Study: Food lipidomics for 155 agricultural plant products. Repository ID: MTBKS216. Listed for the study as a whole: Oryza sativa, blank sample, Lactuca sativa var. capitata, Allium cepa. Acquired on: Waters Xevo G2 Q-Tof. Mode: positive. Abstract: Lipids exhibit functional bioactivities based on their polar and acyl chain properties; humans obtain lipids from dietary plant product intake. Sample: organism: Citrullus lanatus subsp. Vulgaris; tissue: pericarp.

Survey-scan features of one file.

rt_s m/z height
587 409.381 3.3e4
587 908.819 9.9e3
587 1020.872 5.9e3
589 683.648 2.1e3
591 391.283 2.4e3
591 1303.298 1.8e3
593 621.650 2.6e3
593 397.380 1.6e3
593 638.677 7.4e3
594 170.132 1.4e3
598 170.129 1.9e3
600 858.806 2.0e3
601 910.817 2.0e3
602 910.802 2.2e3
604 169.133 1.8e3
605 391.281 2.0e3
608 910.831 3.8e3
608 170.128 1.6e3
608 910.841 3.1e3
610 190.959 1.5e3
615 976.886 2.4e3
617 951.831 1.7e3
618 950.829 2.4e3
624 169.134 2.1e3
626 409.382 2.5e3
627 666.707 2.5e3
628 886.832 3.1e3
630 887.837 1.6e3
633 391.284 2.2e3
634 170.132 1.7e3
641 912.871 1.7e3
646 169.134 2.2e3
647 170.130 2.0e3
647 170.127 1.5e3
648 978.866 5.3e3
648 1020.904 1.9e3
654 170.129 1.7e3
662 391.283 2.3e3
663 409.382 3.6e3
668 864.872 2.2e3
681 169.131 1.7e3
681 149.931 1.6e3
682 1006.897 1.6e3
683 391.283 1.8e3
694 169.134 2.1e3
705 892.904 2.7e3
709 409.382 2.0e3
714 391.284 2.3e3
717 170.129 1.5e3
728 170.129 1.5e3
737 147.932 1.5e3
738 391.284 2.2e3
745 170.130 1.9e3
766 149.931 1.5e3
771 527.859 2.2e3
800 144.982 2.3e3
804 144.982 2.0e3
809 144.983 1.7e3
831 144.983 1.4e3
